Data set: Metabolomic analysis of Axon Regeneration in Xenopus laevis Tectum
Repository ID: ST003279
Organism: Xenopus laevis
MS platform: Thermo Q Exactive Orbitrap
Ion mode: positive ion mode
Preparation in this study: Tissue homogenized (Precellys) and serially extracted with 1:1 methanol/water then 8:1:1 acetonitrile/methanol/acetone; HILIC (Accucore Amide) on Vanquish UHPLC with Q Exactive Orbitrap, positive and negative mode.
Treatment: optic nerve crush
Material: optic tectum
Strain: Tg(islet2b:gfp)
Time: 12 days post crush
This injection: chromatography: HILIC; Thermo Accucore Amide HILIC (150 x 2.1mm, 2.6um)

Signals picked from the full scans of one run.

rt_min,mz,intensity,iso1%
0.78,258.2784,1.8e5,-
0.78,299.3052,1.8e5,-
0.78,453.1662,1.8e5,-
0.78,398.2404,1.8e5,-
0.78,372.2583,1.8e5,-
0.78,752.5138,1.8e5,57
0.78,228.2318,1.8e5,-
0.78,541.2608,1.7e5,-
0.78,405.2601,1.7e5,-
0.78,90.9770,1.7e5,-
0.78,155.1540,1.7e5,-
0.78,545.2447,1.7e5,-
0.78,495.0893,1.7e5,-
0.78,156.0418,1.7e5,-
0.78,289.1405,1.7e5,-
0.78,380.3360,1.7e5,-
0.78,506.3232,1.6e5,-
0.78,615.3254,1.6e5,36
0.78,736.5408,1.6e5,-
0.78,219.0946,1.6e5,-
0.78,122.0964,1.6e5,-
0.78,729.4175,1.6e5,-
0.78,786.4746,1.5e5,49
0.78,625.3906,1.5e5,-
0.78,108.0810,1.5e5,-
0.78,271.2738,1.5e5,-
0.78,312.3616,1.5e5,-
0.78,140.0679,1.5e5,-
0.78,210.1331,1.4e5,-
0.78,680.4784,1.4e5,-
0.78,71.0820,1.4e5,-
0.78,391.1924,1.4e5,-
0.78,405.0524,1.4e5,-
0.78,296.2424,1.4e5,-
0.78,144.1381,1.3e5,-
0.78,439.2210,1.3e5,-
0.78,477.3424,1.3e5,-
0.78,136.1119,1.3e5,-
0.78,516.3884,1.3e5,-
0.78,214.2161,1.3e5,-
0.78,222.1696,1.3e5,-
0.78,326.2528,1.3e5,-
0.78,585.2871,1.2e5,-
0.78,763.3776,1.2e5,-
0.78,242.2472,1.2e5,-
0.78,557.1780,1.2e5,-
0.78,659.5816,1.2e5,-
0.78,283.1744,1.2e5,-
0.78,461.3473,1.2e5,-
0.78,608.3835,1.2e5,-
0.78,120.0808,1.2e5,-
0.78,703.3775,1.1e5,-
0.78,172.9795,1.1e5,-
0.78,250.2008,1.1e5,-
0.78,796.5395,1.1e5,-
0.78,280.1902,1.1e5,-
0.78,428.3361,1.1e5,-
0.78,457.2760,1.1e5,-
0.78,366.3204,1.0e5,-
0.78,462.2969,1.0e5,-
0.78,479.0944,1.0e5,-
0.78,276.2682,1.0e5,-
0.78,416.2843,1.0e5,-
0.78,148.0965,9.8e4,-
0.78,525.2868,9.8e4,-
0.78,394.2119,9.8e4,-
0.78,550.3496,9.7e4,-
0.78,376.2578,9.7e4,-
0.78,773.4429,9.4e4,-
0.78,328.3201,9.3e4,-
0.78,336.3099,9.3e4,-
0.78,721.3482,9.1e4,-
0.78,376.3564,8.9e4,-
0.78,334.2863,8.7e4,-
0.78,485.2442,8.6e4,-
0.78,362.3045,8.6e4,-
0.78,97.0763,8.6e4,-
0.78,141.1020,8.5e4,-
0.78,425.2862,8.5e4,-
0.78,516.2941,8.4e4,-
0.78,385.2914,8.3e4,-
0.78,303.1408,8.3e4,-
0.78,408.3673,8.2e4,-
0.78,472.3385,8.0e4,-
0.78,560.4145,7.9e4,-
0.78,830.5008,7.8e4,55
0.78,340.2572,7.8e4,-
0.78,386.2375,7.6e4,-
0.78,200.2368,7.6e4,-
0.78,389.2498,7.4e4,-
0.78,946.7744,7.4e4,39
0.78,452.3934,7.3e4,-
0.78,371.2757,7.1e4,-
0.78,438.2382,7.0e4,-
0.78,164.0398,6.8e4,-
0.90,342.3356,9.6e5,-
0.90,118.0862,9.4e5,-
0.90,95.0607,9.3e5,-
0.90,119.1178,9.3e5,-
0.90,553.3120,8.5e5,-
